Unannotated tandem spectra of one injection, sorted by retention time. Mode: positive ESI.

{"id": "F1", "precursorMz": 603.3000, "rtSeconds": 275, "Mz": [121.1005, 180.0674, 200.0912, 227.0990, 228.0815, 263.1379, 269.1457, 291.1560, 313.1734, 337.0983, 341.1651, 601.2761, 601.3148, 601.3555], "intensity": [11.7, 15.9, 29.1, 12.1, 19.7, 53.5, 14.1, 12.3, 100.0, 11.8, 48.4, 11.3, 12.0, 11.5]}

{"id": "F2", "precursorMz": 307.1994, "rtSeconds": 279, "Mz": [105.0651, 108.0803, 109.0806, 119.0811, 121.0833, 122.0924, 123.0967, 126.0859, 136.1098, 164.1056, 180.0962, 182.1142, 183.1189, 247.1772], "intensity": [6.5, 5.5, 5.5, 5.0, 5.1, 100.0, 4.5, 4.1, 7.5, 14.1, 7.4, 51.5, 7.4, 5.9]}

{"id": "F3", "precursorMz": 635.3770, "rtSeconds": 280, "Mz": [180.0974, 264.1177, 265.1216, 321.1633, 329.1811, 330.1844, 337.0977, 345.1039, 365.1298, 377.2071, 378.2089, 382.1267, 522.2230, 633.3632], "intensity": [8.7, 43.2, 9.9, 10.4, 100.0, 35.4, 19.8, 9.1, 13.7, 14.8, 9.2, 10.3, 9.5, 8.7]}

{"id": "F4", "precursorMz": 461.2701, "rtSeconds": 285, "Mz": [138.1105, 145.0965, 152.0565, 191.1054, 228.0443, 231.0978, 269.0970, 269.1861, 305.1448, 373.1764, 389.2479, 390.2491, 442.3641, 461.2723], "intensity": [7.1, 8.4, 6.6, 7.4, 15.1, 8.4, 6.7, 9.5, 6.9, 7.8, 100.0, 8.0, 7.2, 55.6]}

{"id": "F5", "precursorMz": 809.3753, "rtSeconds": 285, "Mz": [149.0570, 220.1306, 237.1549, 263.1380, 337.0671, 397.1677, 408.1374, 425.1703, 426.1717, 454.1862, 573.2178, 574.2246, 575.2423, 809.3771], "intensity": [9.6, 17.3, 48.9, 19.2, 15.9, 9.6, 17.2, 26.7, 9.3, 10.1, 100.0, 37.8, 20.9, 63.1]}

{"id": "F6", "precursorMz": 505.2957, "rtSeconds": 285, "Mz": [109.0574, 149.0546, 170.0768, 180.0946, 182.0752, 260.1367, 317.1902, 339.1237, 360.2578, 433.2746, 447.1670, 447.2771, 503.2989, 505.2980], "intensity": [11.8, 12.2, 10.7, 11.8, 14.1, 11.3, 10.8, 11.2, 11.2, 73.2, 25.3, 12.3, 12.9, 100.0]}

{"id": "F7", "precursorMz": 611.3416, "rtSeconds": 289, "Mz": [124.0694, 166.0820, 180.0981, 181.1058, 288.1385, 303.1702, 304.1754, 337.0981, 339.1071, 365.1399, 366.1386, 424.7334, 484.2561, 609.3227], "intensity": [6.8, 6.6, 100.0, 18.3, 5.5, 14.5, 7.5, 6.7, 4.7, 4.8, 5.0, 4.6, 5.6, 6.6]}

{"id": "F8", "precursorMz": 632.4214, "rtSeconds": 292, "Mz": [163.0708, 165.1347, 226.1183, 247.1530, 259.1439, 264.1185, 292.1602, 329.1432, 337.0999, 342.2457, 356.1581, 378.1539, 405.1945, 571.2550], "intensity": [10.0, 9.6, 8.6, 11.2, 8.1, 25.6, 10.8, 8.3, 100.0, 9.1, 8.6, 8.9, 10.8, 12.8]}

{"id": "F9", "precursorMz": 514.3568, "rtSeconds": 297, "Mz": [103.0707, 105.0305, 126.0880, 131.0673, 144.0762, 149.0946, 153.0847, 157.0612, 173.0732, 180.0977, 193.0815, 268.1663, 447.2967, 457.1798], "intensity": [18.4, 9.7, 10.5, 100.0, 14.4, 11.6, 10.3, 10.0, 9.6, 10.3, 11.2, 10.9, 20.2, 9.5]}

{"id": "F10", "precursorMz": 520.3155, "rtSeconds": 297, "Mz": [337.1062, 447.2909, 448.2948, 520.3141], "intensity": [4.9, 100.0, 24.9, 42.2]}

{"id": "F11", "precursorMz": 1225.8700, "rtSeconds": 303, "Mz": [355.2602, 373.2722, 374.2750, 391.2819, 392.2861, 409.2936, 817.5802, 818.5838, 819.5869], "intensity": [8.7, 30.5, 8.3, 21.1, 5.1, 9.8, 100.0, 52.6, 14.6]}

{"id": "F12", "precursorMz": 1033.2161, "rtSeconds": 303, "Mz": [355.2583, 373.2715, 374.2752, 391.2833, 431.2737, 624.9183, 625.4193, 817.5770, 818.5884, 828.5678, 829.0690, 829.5674, 839.5629, 840.5601], "intensity": [32.3, 100.0, 22.2, 43.5, 41.4, 23.3, 17.2, 46.4, 18.9, 19.1, 35.9, 20.8, 45.7, 34.8]}

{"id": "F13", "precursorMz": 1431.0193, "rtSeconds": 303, "Mz": [373.2701, 391.2806, 817.5812, 818.5844, 819.5880, 1225.8756, 1226.8754], "intensity": [13.2, 5.1, 100.0, 54.4, 19.5, 4.6, 5.3]}

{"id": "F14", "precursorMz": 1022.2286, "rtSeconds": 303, "Mz": [305.1860, 355.2651, 356.2684, 373.2735, 374.2766, 391.2814, 392.3013, 409.2934, 410.3047, 612.2654, 614.8785, 817.5811, 818.5843, 819.5906], "intensity": [5.5, 17.8, 10.6, 100.0, 28.6, 53.0, 6.1, 29.1, 7.9, 5.1, 4.7, 79.6, 37.9, 12.9]}

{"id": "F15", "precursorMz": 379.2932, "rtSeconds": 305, "Mz": [119.0812, 129.0672, 143.0809, 147.0775, 151.0722, 157.0976, 161.0923, 163.0726, 175.0716, 175.1063, 185.0924, 245.1866, 273.1820, 344.2569], "intensity": [36.2, 38.8, 38.2, 100.0, 39.2, 34.6, 45.2, 51.4, 35.4, 41.7, 44.3, 55.1, 35.9, 76.8]}

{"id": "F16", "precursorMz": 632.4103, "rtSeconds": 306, "Mz": [293.1659, 303.1713, 355.2608, 356.2664, 373.2699, 426.1833, 427.1861, 431.2767, 448.2491, 465.2459, 596.3843, 598.4118, 615.3967, 632.4092], "intensity": [14.0, 13.5, 100.0, 35.9, 89.5, 14.5, 15.3, 25.3, 14.7, 15.5, 14.3, 12.5, 13.4, 63.5]}

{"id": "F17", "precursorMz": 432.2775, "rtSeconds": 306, "Mz": [109.0967, 116.0618, 133.0966, 143.0761, 147.1140, 159.1129, 175.1099, 212.1526, 285.1760, 301.2138, 355.2661, 413.2530, 415.2551, 432.2725], "intensity": [61.9, 37.9, 31.5, 34.3, 70.3, 57.8, 33.2, 31.9, 48.7, 32.8, 43.8, 49.6, 33.2, 100.0]}

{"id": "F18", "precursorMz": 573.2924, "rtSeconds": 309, "Mz": [116.0674, 170.0835, 239.1299, 261.1058, 283.1628, 311.1582, 312.1599, 317.1803, 337.1033, 344.2046, 355.2568, 362.6738, 365.1315, 526.2874], "intensity": [17.0, 16.4, 9.1, 9.4, 100.0, 13.6, 8.4, 9.5, 22.6, 9.0, 8.4, 8.7, 15.1, 10.6]}

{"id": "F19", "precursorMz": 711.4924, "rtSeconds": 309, "Mz": [291.1272, 297.1567, 298.1221, 337.1048, 344.2559, 361.2827, 362.2932, 365.1287, 366.1349, 379.2586, 379.2941, 380.2972, 423.2441, 709.3601], "intensity": [8.4, 9.0, 8.5, 22.1, 17.1, 100.0, 11.9, 36.2, 52.9, 17.5, 83.5, 37.1, 9.1, 10.9]}

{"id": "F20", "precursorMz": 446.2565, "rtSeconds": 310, "Mz": [122.0547, 122.0934, 123.1122, 124.0722, 138.0870, 140.0996, 173.1177, 175.1434, 207.1485, 233.1616, 240.1074, 251.1697, 252.1785, 279.1744], "intensity": [21.0, 21.5, 15.2, 14.2, 100.0, 23.8, 15.3, 13.4, 20.6, 15.4, 14.4, 35.1, 16.6, 13.9]}

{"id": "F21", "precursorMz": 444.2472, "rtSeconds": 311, "Mz": [107.0827, 122.0544, 130.0629, 138.0874, 140.1045, 175.1069, 207.1451, 235.1416, 236.1607, 240.1036, 251.1698, 292.2227, 432.2626, 444.2486], "intensity": [10.0, 12.2, 8.9, 100.0, 15.3, 8.4, 13.2, 14.0, 8.4, 11.7, 54.2, 8.2, 9.1, 12.0]}

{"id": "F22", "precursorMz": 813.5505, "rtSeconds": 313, "Mz": [337.2489, 343.2633, 353.2472, 355.2612, 356.2658, 371.2559, 373.2715, 374.2747, 389.2653, 391.2816], "intensity": [8.9, 4.4, 8.8, 100.0, 14.5, 11.9, 83.7, 8.3, 7.0, 26.3]}

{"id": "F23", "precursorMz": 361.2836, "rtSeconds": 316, "Mz": [105.0285, 106.0310, 131.0815, 161.1288, 163.0727, 164.0708, 175.0697, 175.1058, 324.2874], "intensity": [100.0, 12.9, 6.0, 4.7, 30.2, 7.8, 4.6, 4.5, 7.0]}

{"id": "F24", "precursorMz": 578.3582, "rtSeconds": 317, "Mz": [337.1039, 505.3327, 506.3412, 507.3459, 578.3593], "intensity": [7.3, 100.0, 25.5, 4.8, 66.6]}

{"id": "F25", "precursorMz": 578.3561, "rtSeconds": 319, "Mz": [337.1007, 338.1082, 365.1295, 505.3320, 506.3334, 507.3418, 578.3586], "intensity": [11.6, 8.2, 11.0, 100.0, 28.9, 5.7, 71.2]}

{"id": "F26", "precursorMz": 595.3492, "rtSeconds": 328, "Mz": [180.0995, 181.1034, 210.0867, 238.0849, 303.1660, 323.1700, 337.1039, 365.1363], "intensity": [100.0, 9.1, 12.3, 12.3, 7.8, 5.0, 9.1, 4.3]}

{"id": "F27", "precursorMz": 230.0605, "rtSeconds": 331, "Mz": [117.0631, 128.0576, 129.0628, 145.0606, 146.0150, 161.0395, 171.0240, 186.0353, 189.0333, 190.0397, 196.0701, 214.0252, 215.0364, 230.0604], "intensity": [7.7, 100.0, 12.0, 42.0, 32.3, 27.8, 23.0, 8.9, 10.9, 8.2, 11.5, 10.9, 31.4, 26.4]}

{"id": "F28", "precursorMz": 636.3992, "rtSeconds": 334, "Mz": [174.0394, 301.1773, 321.1970, 337.1045, 339.7170, 345.1435, 365.1295, 367.1461, 553.4730, 563.3743, 564.3805, 565.3823, 634.3401, 636.3978], "intensity": [3.0, 3.2, 2.9, 6.4, 3.4, 3.4, 5.4, 3.1, 2.9, 58.0, 13.2, 3.0, 3.0, 100.0]}

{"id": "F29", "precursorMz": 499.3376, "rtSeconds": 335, "Mz": [82.0693, 105.0670, 107.0460, 162.0508, 175.0892, 247.1113, 273.1706, 274.0555, 384.1533, 396.2244, 432.2482, 464.2751, 497.2567, 499.3391], "intensity": [8.3, 10.3, 13.7, 8.8, 8.2, 8.7, 8.9, 8.4, 9.8, 9.1, 8.9, 8.2, 11.6, 100.0]}

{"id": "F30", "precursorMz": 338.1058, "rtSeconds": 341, "Mz": [120.0744, 121.0835, 138.0888, 180.0973, 181.1124, 188.0340, 204.0287, 206.0453, 222.0439, 224.0555, 242.0668, 243.0673, 258.0639, 331.1330], "intensity": [10.2, 16.7, 15.4, 100.0, 10.4, 7.0, 13.8, 21.7, 7.7, 18.8, 42.4, 11.1, 21.4, 7.6]}

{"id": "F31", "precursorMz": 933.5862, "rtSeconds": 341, "Mz": [313.1499, 315.1652, 325.1513, 617.3281, 618.3320, 619.3426, 620.3464, 635.3281], "intensity": [10.5, 9.0, 8.1, 100.0, 34.9, 30.5, 11.2, 4.5]}

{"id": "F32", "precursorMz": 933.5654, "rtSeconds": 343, "Mz": [313.1487, 315.1701, 325.1468, 443.2847, 510.2545, 617.3271, 618.3336, 619.3413, 620.3506], "intensity": [10.8, 7.8, 7.3, 6.0, 4.4, 100.0, 46.4, 19.2, 7.0]}

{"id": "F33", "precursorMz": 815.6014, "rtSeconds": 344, "Mz": [337.2519, 339.2629, 355.2606, 356.2618, 357.2765, 358.2793, 369.2764, 370.2810, 373.2707, 374.2736, 375.2845, 387.2872, 388.2910, 391.2823], "intensity": [15.0, 6.8, 28.6, 8.8, 100.0, 18.7, 66.3, 18.9, 27.2, 7.7, 7.4, 59.3, 12.1, 14.6]}

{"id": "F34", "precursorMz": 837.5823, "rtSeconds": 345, "Mz": [369.2715, 413.2632, 414.2665, 415.2766, 416.2794, 445.2894, 446.2894, 447.2996, 463.3032, 835.4926, 835.5604, 837.5797], "intensity": [8.0, 97.5, 28.6, 56.0, 11.9, 100.0, 23.6, 4.7, 7.3, 5.3, 4.3, 9.2]}

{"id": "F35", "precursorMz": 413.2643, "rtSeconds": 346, "Mz": [109.0981, 119.0806, 131.0775, 133.0958, 135.1109, 145.0960, 147.1125, 159.1114, 161.1294, 168.1061, 215.0895, 277.2019, 358.2813, 413.2670], "intensity": [13.7, 14.4, 12.1, 12.6, 23.8, 14.0, 10.2, 14.9, 16.6, 10.5, 14.5, 12.6, 9.7, 100.0]}

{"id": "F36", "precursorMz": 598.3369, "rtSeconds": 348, "Mz": [106.0641, 146.0579, 162.0509, 163.0536, 180.0976, 185.1334, 190.0458, 191.0505, 208.0567, 209.0626, 303.1672, 304.1678, 337.2537, 355.2612], "intensity": [6.4, 7.2, 100.0, 9.4, 24.0, 5.2, 49.9, 7.9, 51.6, 7.6, 9.4, 6.2, 7.1, 17.6]}

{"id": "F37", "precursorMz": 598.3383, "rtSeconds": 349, "Mz": [147.1119, 159.1141, 162.0516, 163.0549, 180.0987, 190.0466, 191.0495, 208.0587, 209.0635, 281.1436, 310.2725, 337.1088, 355.2644, 356.2612], "intensity": [5.0, 5.8, 100.0, 11.5, 16.1, 54.2, 7.0, 35.4, 5.0, 5.0, 5.5, 7.0, 16.6, 6.1]}

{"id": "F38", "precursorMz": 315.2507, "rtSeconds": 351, "Mz": [81.0647, 91.0497, 93.0638, 95.0807, 105.0293, 105.0656, 106.0313, 107.0807, 109.0958, 119.0812, 131.0827, 133.0976, 135.1121, 149.0557], "intensity": [11.8, 10.0, 21.0, 27.4, 79.8, 11.2, 13.7, 10.3, 17.3, 23.2, 9.5, 10.7, 9.5, 100.0]}

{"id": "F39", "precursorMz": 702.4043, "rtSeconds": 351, "Mz": [163.0721, 229.1484, 287.1754, 293.2469, 333.1777, 334.1825, 337.1029, 338.2341, 353.1971, 357.2682, 361.1768, 365.1349, 370.2736, 474.2507], "intensity": [28.9, 8.3, 10.8, 6.7, 100.0, 25.2, 5.6, 5.8, 13.3, 6.6, 6.8, 16.2, 5.4, 19.1]}

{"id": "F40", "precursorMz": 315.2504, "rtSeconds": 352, "Mz": [81.0642, 91.0499, 93.0631, 95.0809, 105.0287, 105.0642, 106.0327, 107.0812, 109.0981, 131.0813, 149.0565, 149.1284, 150.0580], "intensity": [5.4, 7.2, 4.3, 11.1, 100.0, 5.1, 7.2, 12.1, 9.9, 5.3, 75.4, 5.0, 12.8]}

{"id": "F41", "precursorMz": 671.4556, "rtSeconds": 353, "Mz": [103.0721, 131.0665, 149.0565, 163.0720, 164.0751, 249.0729, 263.1159, 297.2444, 337.1054, 353.1943, 355.2785, 359.1791, 398.1587, 669.3621], "intensity": [15.5, 14.9, 22.3, 100.0, 14.7, 7.8, 7.5, 10.0, 10.6, 8.8, 10.1, 11.5, 7.7, 8.4]}

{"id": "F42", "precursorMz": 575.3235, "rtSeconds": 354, "Mz": [116.0663, 206.0979, 229.1536, 230.1550, 261.0991, 271.1800, 272.1767, 299.1741, 300.1782, 319.1796, 345.1664, 365.1351, 398.2705, 412.2524], "intensity": [13.1, 8.2, 9.6, 8.0, 7.9, 100.0, 20.3, 28.7, 9.4, 24.4, 7.2, 27.6, 6.3, 18.3]}

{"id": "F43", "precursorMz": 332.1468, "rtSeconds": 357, "Mz": [105.0292, 106.0324, 149.0562, 150.0598], "intensity": [67.3, 4.6, 100.0, 12.2]}

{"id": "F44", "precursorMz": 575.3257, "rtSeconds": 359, "Mz": [124.1086, 158.0925, 172.1095, 206.0982, 271.1773, 272.1855, 299.1744, 300.1742, 319.1836, 337.0970, 347.1851, 348.1822, 365.1375, 412.2587], "intensity": [7.1, 8.1, 5.5, 5.1, 100.0, 15.6, 28.4, 6.1, 24.0, 7.0, 4.4, 4.7, 6.5, 9.6]}

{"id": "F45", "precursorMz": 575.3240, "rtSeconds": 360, "Mz": [116.0648, 158.0923, 172.1121, 229.1558, 271.1779, 272.1817, 299.1744, 300.1790, 319.1812, 337.1004, 347.1705, 365.1330, 412.2603], "intensity": [10.1, 14.3, 14.3, 4.3, 100.0, 20.4, 35.0, 11.1, 28.6, 6.1, 4.7, 11.1, 11.5]}

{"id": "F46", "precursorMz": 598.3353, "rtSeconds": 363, "Mz": [162.0508, 163.0547, 190.0463, 191.0500, 208.0578, 209.0608, 245.1509, 355.2595, 356.2631], "intensity": [100.0, 9.2, 63.0, 4.7, 85.4, 11.4, 6.6, 52.6, 20.9]}

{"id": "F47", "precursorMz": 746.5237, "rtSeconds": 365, "Mz": [103.0760, 117.0846, 131.0665, 149.0819, 175.1309, 189.1119, 191.1162, 219.1544, 247.1524, 305.1917, 415.2114, 416.2147, 437.1898, 746.5218], "intensity": [7.0, 9.3, 100.0, 7.9, 12.5, 9.3, 9.3, 7.2, 9.6, 7.5, 13.4, 7.3, 21.8, 11.6]}

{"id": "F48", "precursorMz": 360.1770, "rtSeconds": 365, "Mz": [105.0291, 106.0318, 163.0719, 231.0073, 341.2405], "intensity": [100.0, 11.0, 45.4, 4.1, 4.7]}

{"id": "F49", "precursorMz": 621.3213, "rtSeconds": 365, "Mz": [230.0405, 231.0435, 307.1463, 337.1027, 338.1093, 338.2329, 356.2629, 365.1309, 413.2600, 414.2676, 431.2717, 432.2679, 527.2914, 621.3188], "intensity": [100.0, 6.6, 4.9, 13.6, 5.1, 4.4, 5.2, 12.4, 37.9, 6.8, 5.8, 5.8, 4.3, 35.7]}

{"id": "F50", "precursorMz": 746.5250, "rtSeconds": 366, "Mz": [103.0716, 117.0866, 119.0826, 131.0670, 132.0695, 135.0765, 170.0421, 175.1265, 189.1053, 247.1482, 305.1934, 337.0974, 437.1916, 746.5235], "intensity": [10.1, 32.1, 6.3, 100.0, 9.0, 5.6, 5.3, 8.7, 22.1, 9.3, 5.3, 11.2, 9.5, 9.9]}

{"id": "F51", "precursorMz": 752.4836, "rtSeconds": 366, "Mz": [131.0764, 279.1189, 283.1698, 333.2763, 365.1314, 367.2392, 380.2025, 437.1942, 438.1934, 439.2068, 453.2083, 678.2643, 679.4548, 752.4865], "intensity": [5.6, 7.8, 5.4, 4.8, 11.8, 7.2, 5.6, 78.0, 24.5, 8.8, 5.8, 5.2, 8.8, 100.0]}

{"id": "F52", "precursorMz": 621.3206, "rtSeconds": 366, "Mz": [230.0390, 231.0429, 413.2644, 414.2728, 431.2755, 621.3198], "intensity": [100.0, 11.7, 39.6, 7.4, 12.6, 27.5]}

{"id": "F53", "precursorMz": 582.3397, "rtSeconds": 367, "Mz": [146.0564, 147.0580, 162.0510, 174.0510, 190.0464, 192.0633, 193.0680, 199.1462, 208.0649, 213.1606, 227.1754, 337.1019, 355.2647, 356.2670], "intensity": [100.0, 14.5, 20.3, 66.2, 14.4, 50.7, 6.5, 5.4, 5.4, 6.7, 5.7, 10.0, 15.9, 9.5]}

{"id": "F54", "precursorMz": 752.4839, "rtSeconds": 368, "Mz": [123.1139, 173.1292, 175.0761, 299.2544, 337.1092, 365.1360, 366.1397, 437.1919, 438.1954, 441.2896, 548.7244, 679.4713, 680.4635, 752.4797], "intensity": [4.6, 3.9, 3.9, 5.2, 7.9, 5.6, 4.9, 64.9, 6.8, 5.2, 4.2, 7.5, 3.8, 100.0]}

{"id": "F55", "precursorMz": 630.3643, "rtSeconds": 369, "Mz": [207.0026, 227.1510, 228.1553, 229.1470, 236.0908, 243.0265, 261.1332, 365.1320, 374.2216, 375.2256, 402.2192, 403.2208, 404.2311, 515.3301], "intensity": [11.5, 42.3, 16.2, 15.7, 11.2, 12.0, 50.6, 18.5, 100.0, 23.7, 58.3, 19.8, 11.6, 12.5]}

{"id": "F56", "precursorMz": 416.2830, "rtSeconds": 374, "Mz": [105.0315, 123.1075, 135.1263, 145.0981, 163.1063, 177.1224, 198.1171, 199.1413, 215.1774, 281.2220, 357.2746, 358.2806, 414.2478, 416.2819], "intensity": [5.7, 5.8, 5.5, 6.7, 5.1, 7.1, 8.5, 9.0, 7.3, 5.2, 18.5, 9.9, 6.0, 100.0]}

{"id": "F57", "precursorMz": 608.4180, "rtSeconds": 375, "Mz": [357.2761, 358.2795, 412.2693, 421.2759, 431.2440, 449.2587, 467.2664, 599.4132, 608.4171], "intensity": [100.0, 17.4, 6.9, 4.5, 4.3, 7.1, 8.9, 5.7, 17.8]}

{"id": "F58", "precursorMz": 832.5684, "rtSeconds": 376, "Mz": [299.2549, 300.2589, 357.2729, 379.2240, 422.2646, 423.2674, 440.2747, 441.2772, 442.2782], "intensity": [71.3, 13.0, 4.3, 5.5, 29.3, 7.2, 100.0, 23.3, 5.4]}

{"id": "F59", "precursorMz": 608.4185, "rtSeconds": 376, "Mz": [337.1035, 357.2766, 358.2786, 359.2870, 403.2673, 412.2726, 421.2789, 431.2442, 449.2508, 467.2681, 468.2684, 599.4161, 608.4147], "intensity": [4.4, 100.0, 31.4, 4.4, 11.8, 8.5, 7.0, 7.4, 7.2, 9.5, 4.0, 7.1, 12.5]}

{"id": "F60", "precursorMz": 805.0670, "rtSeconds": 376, "Mz": [357.2755, 358.2797, 375.2888, 410.3229, 411.3245, 415.2800, 416.2832, 433.2900, 434.2918, 608.4171, 608.9196, 609.4214], "intensity": [23.9, 7.6, 7.4, 14.0, 4.2, 100.0, 18.2, 30.4, 6.1, 29.8, 23.0, 10.7]}

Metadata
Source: Mus musculus
MS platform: maXis
Preparation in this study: Feces extracted overnight in 70:30 methanol-water, homogenized; C18 HPLC or UPLC with water-acetonitrile 0.1% formic acid gradient; Bruker maXis qTOF, positive-ion data-dependent MS/MS.
Sample: material: feces; strain: C57BL/6NHsd
Dataset: Letrozole Treated Mice Fecal Metabolome
